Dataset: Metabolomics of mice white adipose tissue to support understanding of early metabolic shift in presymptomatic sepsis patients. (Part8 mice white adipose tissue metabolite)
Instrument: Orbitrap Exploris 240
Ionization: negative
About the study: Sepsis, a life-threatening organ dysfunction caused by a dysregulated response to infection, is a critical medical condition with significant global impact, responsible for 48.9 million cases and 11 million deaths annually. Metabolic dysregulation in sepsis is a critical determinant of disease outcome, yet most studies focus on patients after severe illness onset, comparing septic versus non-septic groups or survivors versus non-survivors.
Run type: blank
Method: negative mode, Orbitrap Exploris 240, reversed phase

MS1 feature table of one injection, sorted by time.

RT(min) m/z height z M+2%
1.13 269.845 4.7e4 - -
1.13 242.852 4.3e4 - -
1.13 176.825 3.2e4 - -
1.13 134.895 2.8e4 - -
1.15 339.838 7.3e4 - -
1.15 335.891 3.1e4 - -
1.15 182.810 2.8e4 - -
1.15 238.858 2.7e4 - -
1.15 341.836 2.5e4 - -
1.16 275.880 7.2e4 - -
1.16 227.879 3.7e4 - -
1.16 247.885 3.5e4 - -
1.16 277.877 3.1e4 - -
1.16 340.836 2.7e4 - -
1.16 230.874 2.6e4 - -
1.16 251.787 2.4e4 - -
1.17 257.914 1.0e5 - -
1.17 185.884 4.8e4 - -
1.17 285.909 4.6e4 - -
1.18 223.902 6.5e4 - -
1.18 246.965 3.2e4 - -
1.18 136.902 3.0e4 - -
1.19 187.861 1.0e5 - -
1.19 122.894 7.3e4 - -
1.19 197.890 6.8e4 - -
1.19 159.887 6.4e4 - -
1.19 189.858 6.3e4 - -
1.19 153.900 6.1e4 - -
1.19 169.907 5.3e4 - -
1.19 293.885 4.9e4 - -
1.19 232.859 4.5e4 - -
1.19 215.926 4.5e4 - -
1.19 207.919 4.3e4 - -
1.19 214.880 4.2e4 - -
1.19 224.921 3.8e4 - -
1.19 125.899 3.8e4 - -
1.19 141.868 3.8e4 - -
1.19 205.936 3.7e4 - -
1.19 163.929 3.5e4 - -
1.19 275.919 3.5e4 - -
1.19 161.885 3.4e4 - -
1.19 199.887 2.8e4 - -
1.21 96.960 4.5e4 - -
1.22 251.002 7.3e4 - -
1.22 221.989 5.0e4 - -
1.22 175.983 4.9e4 - -
1.22 249.994 4.4e4 - -
1.22 206.004 3.5e4 - -
1.22 150.071 2.9e4 - -
1.23 248.943 1.1e5 - -
1.23 228.886 1.0e5 - -
1.23 238.914 9.8e4 - -
1.23 179.015 8.6e4 - -
1.23 238.997 8.4e4 - -
1.23 192.991 8.3e4 - -
1.23 219.990 8.1e4 - -
1.23 194.990 7.8e4 - -
1.23 178.018 6.9e4 - -
1.23 160.935 6.4e4 - -
1.23 205.932 6.2e4 - -
1.23 205.950 5.4e4 - -
1.23 238.000 5.1e4 - -
1.23 117.000 4.9e4 - -
1.23 148.984 4.8e4 - -
1.23 195.921 4.5e4 - -
1.23 194.924 4.2e4 - -
1.23 191.995 4.0e4 - -
1.23 89.005 3.8e4 - -
1.23 248.981 3.4e4 - -
1.23 267.906 3.2e4 - -
1.23 143.932 3.2e4 - -
1.23 193.994 2.5e4 - -
1.25 230.883 7.1e4 - -
1.25 184.879 5.3e4 - -
1.25 151.914 3.9e4 - -
1.25 221.852 3.7e4 - -
1.25 223.849 3.6e4 - -
1.25 194.907 3.5e4 - -
1.25 233.877 3.4e4 - -
1.25 133.903 2.7e4 - -
1.26 223.899 6.1e4 - -
1.26 204.974 3.8e4 - -
1.26 251.938 3.7e4 - -
1.29 656.715 7.9e4 1 -
1.29 461.795 7.2e4 - -
1.29 220.909 5.2e4 - -
1.29 146.931 5.0e4 - -
1.29 416.797 3.6e4 - -
1.31 238.875 9.7e4 - -
1.31 102.934 8.0e4 - -
1.31 293.885 7.6e4 - -
1.31 123.878 6.5e4 - -
1.31 275.919 6.0e4 - -
1.31 148.879 6.0e4 - -
1.31 248.903 5.9e4 - -
1.31 145.881 5.6e4 - -
1.31 158.908 3.9e4 - -
1.31 283.856 3.7e4 - -
1.31 285.853 3.6e4 - -
1.31 263.866 3.6e4 - -
1.32 252.916 6.4e4 - -
1.32 265.890 6.2e4 - -
1.32 303.913 5.3e4 - -
1.32 228.846 5.1e4 - -
1.32 210.879 3.2e4 - -
1.33 162.893 4.7e4 - -
1.33 246.965 4.0e4 - -
1.33 171.879 4.0e4 - -
1.33 455.787 3.5e4 - -
1.34 213.873 9.1e4 - -
1.34 143.884 6.4e4 - -
1.37 219.899 5.9e4 - -
1.37 481.818 4.9e4 - -
1.37 213.910 3.3e4 - -
1.37 238.911 3.3e4 - -
1.37 227.931 3.1e4 - -
1.37 526.815 2.6e4 - -
1.38 181.925 1.1e5 - -
1.38 235.962 8.9e4 - -
1.38 150.983 6.7e4 - -
1.38 161.004 6.2e4 - -
1.38 335.888 6.0e4 - -
1.38 193.877 4.4e4 - -
1.38 346.865 4.3e4 1 -
1.38 185.947 3.6e4 - -
1.38 341.835 3.0e4 - -
1.38 334.864 2.7e4 - -
1.38 186.934 2.6e4 - -
1.39 138.907 1.1e5 - -
1.39 349.868 1.1e5 1 20
1.39 159.869 9.5e4 - -
1.39 98.907 9.3e4 - -
1.39 339.838 9.1e4 - -
1.39 210.884 8.6e4 - -
1.39 315.085 8.3e4 - -
1.39 92.920 7.9e4 - -
1.39 162.983 7.8e4 - -
1.39 196.941 6.7e4 - -
1.39 210.950 6.3e4 - -
1.39 153.900 6.3e4 - -
1.39 228.960 6.2e4 - -
1.39 212.882 6.0e4 - -
1.39 197.890 5.8e4 - -
1.39 188.941 5.6e4 - -
1.39 360.082 5.0e4 - -
1.39 138.860 5.0e4 - -
1.39 207.919 4.4e4 - -
1.39 258.916 4.2e4 - -
1.39 246.955 4.0e4 - -
1.39 461.015 4.0e4 - -
1.39 199.936 3.8e4 - -
1.39 229.937 3.5e4 - -
1.39 130.875 3.3e4 - -
1.39 158.847 3.1e4 - -
1.39 100.905 3.0e4 - -
1.39 143.952 2.8e4 - -
1.39 203.906 2.8e4 - -
1.39 297.042 2.7e4 - -
1.39 94.917 2.6e4 - -
1.39 124.886 2.5e4 - -
1.39 172.938 2.5e4 - -
1.39 168.875 2.5e4 - -
1.40 187.861 1.0e5 - -
1.40 183.848 7.1e4 - -
1.40 248.887 4.9e4 - -
1.40 238.858 4.7e4 - -
1.40 163.929 4.7e4 - -
1.40 185.845 4.1e4 - -
1.40 149.887 3.8e4 - -
1.40 328.828 3.3e4 - -
1.40 240.855 3.2e4 - -
1.40 209.927 3.2e4 - -
1.41 344.866 1.1e5 1 -
1.41 231.871 8.5e4 - -
1.41 189.858 7.8e4 - -
1.41 174.828 3.1e4 - -
1.41 142.947 2.6e4 - -
1.42 255.934 1.1e5 - -
1.42 208.970 9.8e4 - -
1.42 273.900 8.2e4 - -
1.42 183.905 7.9e4 - -
1.42 226.981 7.6e4 - -
1.42 263.872 7.5e4 - -
1.42 255.840 6.5e4 - -
1.42 334.838 6.4e4 1 43
1.42 265.869 6.1e4 - -
1.42 275.897 5.4e4 - -
1.42 283.929 5.1e4 - -
1.42 232.764 4.1e4 - -
1.42 228.895 3.8e4 - -
1.42 193.934 3.6e4 - -
1.42 277.877 3.1e4 - -
1.42 257.837 2.7e4 - -
1.42 250.901 2.6e4 - -
1.42 214.879 2.5e4 - -
1.43 253.843 7.0e4 - -
1.43 221.860 4.0e4 - -
1.43 245.905 4.0e4 - -
1.43 75.009 3.8e4 - -
1.46 234.761 2.6e4 - -
1.49 123.878 6.9e4 - -
1.55 461.795 1.1e5 1 94
1.55 498.785 1.1e5 1 52
1.55 315.864 1.0e5 - -
1.55 156.895 9.1e4 - -
1.55 159.894 8.9e4 - -
1.55 275.919 8.2e4 - -
1.55 469.781 8.0e4 - -
1.55 160.893 7.2e4 - -
1.55 240.872 6.5e4 - -
1.55 309.856 6.2e4 - -
1.55 161.894 5.6e4 - -
1.55 158.893 4.7e4 - -
1.55 190.888 4.7e4 - -
1.55 205.936 4.6e4 - -
1.55 93.909 4.5e4 - -
1.55 161.926 4.3e4 - -
1.55 295.882 4.3e4 - -
1.55 654.720 3.7e4 1 -
1.55 187.889 3.6e4 - -
1.55 213.918 3.5e4 - -
1.55 184.890 3.5e4 - -
1.55 203.889 3.4e4 - -
1.55 191.936 3.2e4 - -
1.55 88.933 3.1e4 - -
1.55 350.858 3.0e4 - -
1.55 188.888 2.9e4 - -
1.55 459.799 2.8e4 - -
1.57 242.887 7.7e4 - -
1.57 220.909 6.3e4 - -
1.57 117.936 3.7e4 - -
1.57 181.907 3.4e4 - -
1.57 274.960 2.8e4 - -
1.59 455.787 4.5e4 - -
1.60 275.880 4.6e4 - -
1.66 217.871 2.7e4 - -
1.75 122.894 5.0e4 - -
1.75 216.870 3.6e4 - -
1.81 133.907 1.1e5 - -
1.86 453.786 7.7e4 - -
1.87 221.947 5.7e4 - -
1.88 177.957 3.0e4 - -
1.90 339.838 2.9e4 - -
1.91 183.848 4.4e4 - -
1.91 599.718 2.8e4 - -
1.92 102.934 7.1e4 - -
1.93 153.900 3.6e4 - -
1.94 145.941 5.5e4 - -
1.94 482.790 3.9e4 - -
1.94 316.801 2.7e4 - -
1.97 211.918 4.0e4 - -
1.97 167.928 2.5e4 - -
2.00 257.819 6.8e4 - -
2.00 259.816 2.7e4 - -
2.02 265.851 5.2e4 - -
2.02 223.839 2.7e4 - -
2.03 257.857 3.7e4 - -
2.05 255.822 6.8e4 - -
2.05 102.934 6.7e4 - -
2.05 179.842 4.0e4 - -
2.05 191.867 3.0e4 - -
2.07 255.861 2.9e4 - -
2.15 143.884 1.0e5 - -
2.19 256.932 3.3e4 - -
2.22 117.936 4.5e4 - -
2.23 216.870 4.6e4 - -
2.24 195.811 1.1e5 - -
2.24 165.844 8.4e4 - -
2.24 210.879 5.6e4 - -
2.24 157.863 5.5e4 - -
2.24 230.843 5.0e4 - -
2.24 203.844 4.4e4 - -
2.24 261.851 3.1e4 - -
2.24 217.871 3.0e4 - -
2.27 171.879 5.0e4 - -
2.28 163.897 9.0e4 - -
2.28 101.934 8.9e4 - -
2.28 115.921 8.5e4 - -
2.28 134.895 8.0e4 - -
2.28 228.846 7.7e4 - -
2.28 99.926 6.5e4 - -
2.28 199.805 6.3e4 - -
2.28 121.905 5.9e4 - -
2.28 130.936 4.8e4 - -
2.28 142.914 4.0e4 - -
2.28 147.947 3.8e4 - -
2.28 98.939 3.4e4 - -
2.28 158.939 3.1e4 - -
2.28 184.856 2.5e4 - -
2.34 169.907 7.2e4 - -
2.36 283.856 6.9e4 - -
2.39 151.897 4.4e4 - -
2.42 177.845 4.3e4 - -
2.44 133.907 1.1e5 - -
2.44 145.881 6.9e4 - -
2.48 145.941 4.9e4 - -
2.48 221.877 2.5e4 - -
2.52 101.934 3.7e4 - -
2.52 134.895 2.9e4 - -
2.53 102.934 8.2e4 - -
2.57 155.910 5.7e4 - -
2.57 173.876 3.7e4 - -
2.61 145.941 4.9e4 - -
2.63 267.956 3.0e4 - -
2.67 133.907 1.0e5 - -
2.69 119.908 7.8e4 - -
2.69 211.831 2.8e4 - -
2.69 660.710 2.7e4 - -
2.71 213.873 1.2e5 - -
2.71 265.890 8.6e4 - -
2.71 159.860 3.6e4 - -
2.71 163.897 3.2e4 - -
2.71 232.859 2.8e4 - -
2.82 646.686 2.9e4 - -
2.86 216.871 4.0e4 - -
2.87 218.868 3.3e4 - -
2.91 195.907 3.9e4 - -
2.92 128.871 3.0e4 - -
2.96 611.718 3.6e4 - -
2.97 455.758 3.7e4 - -
2.98 145.941 5.2e4 - -
2.99 599.718 2.5e4 - -
3.03 119.908 7.4e4 - -
3.03 117.929 3.6e4 - -
3.03 121.905 2.6e4 - -
3.09 216.872 3.1e4 - -
3.13 102.934 7.1e4 - -
3.13 217.871 2.9e4 - -
3.17 342.825 3.0e4 - -
3.21 244.884 2.7e4 - -
3.22 218.868 3.0e4 - -
3.24 171.904 2.4e4 - -
3.27 133.907 9.9e4 - -
3.34 218.868 3.0e4 - -
3.42 102.934 8.3e4 - -
3.44 133.907 9.5e4 - -
3.44 224.921 2.9e4 - -
3.47 102.934 7.0e4 - -
3.48 216.870 4.2e4 - -
3.49 119.907 5.4e4 - -
3.49 285.853 4.7e4 - -
3.49 163.897 3.0e4 - -
3.49 101.934 2.8e4 - -
3.51 218.867 3.0e4 - -
3.61 484.789 3.8e4 - -
3.67 556.720 2.8e4 - -
3.68 102.934 8.0e4 - -
3.77 133.907 1.1e5 - -
3.81 102.933 8.1e4 - -
3.81 267.887 4.1e4 - -
3.88 303.893 6.0e4 - -
3.88 313.922 4.2e4 - -
3.88 293.864 4.2e4 - -
3.88 295.861 2.8e4 - -
3.90 119.907 1.1e5 - -
3.90 101.934 5.1e4 - -
3.90 115.921 5.0e4 - -
3.90 99.926 4.9e4 - -
3.90 134.895 4.8e4 - -
3.90 130.936 3.8e4 - -
3.90 163.897 3.7e4 - -
3.90 121.904 2.9e4 - -
3.92 216.871 3.2e4 - -
3.95 218.869 2.9e4 - -
3.97 298.835 2.5e4 - -
3.98 512.794 3.5e4 - -
3.99 579.942 2.9e4 - -
3.99 448.006 2.7e4 - -
3.99 751.867 2.6e4 - -
4.01 229.937 5.2e4 - -
4.01 143.952 3.9e4 - -
4.01 185.947 3.4e4 - -
4.01 392.979 2.6e4 - -
4.01 560.939 2.6e4 - -
4.02 266.023 8.4e4 - -
4.02 403.008 8.3e4 - -
4.02 354.068 7.3e4 - -
4.02 267.012 7.2e4 - -
4.02 339.838 5.3e4 - -
4.02 484.189 5.0e4 - -
4.02 527.162 4.8e4 - -
4.02 398.005 4.6e4 - -
4.02 548.939 4.5e4 - -
4.02 303.071 4.5e4 - -
4.02 300.992 4.1e4 - -
4.02 344.039 4.0e4 - -
4.02 89.941 3.9e4 - -
4.02 434.011 3.9e4 - -
4.02 393.202 3.6e4 - -
4.02 589.942 3.5e4 - -
4.02 321.872 3.3e4 - -
4.02 256.119 3.1e4 - -
4.02 604.949 2.8e4 - -
4.02 309.070 2.8e4 - -
4.02 329.099 2.6e4 - -
4.02 288.021 2.6e4 - -
4.02 321.049 2.6e4 - -
4.03 475.376 1.2e5 - -
4.03 232.931 9.8e4 - -
4.03 424.235 9.2e4 - -
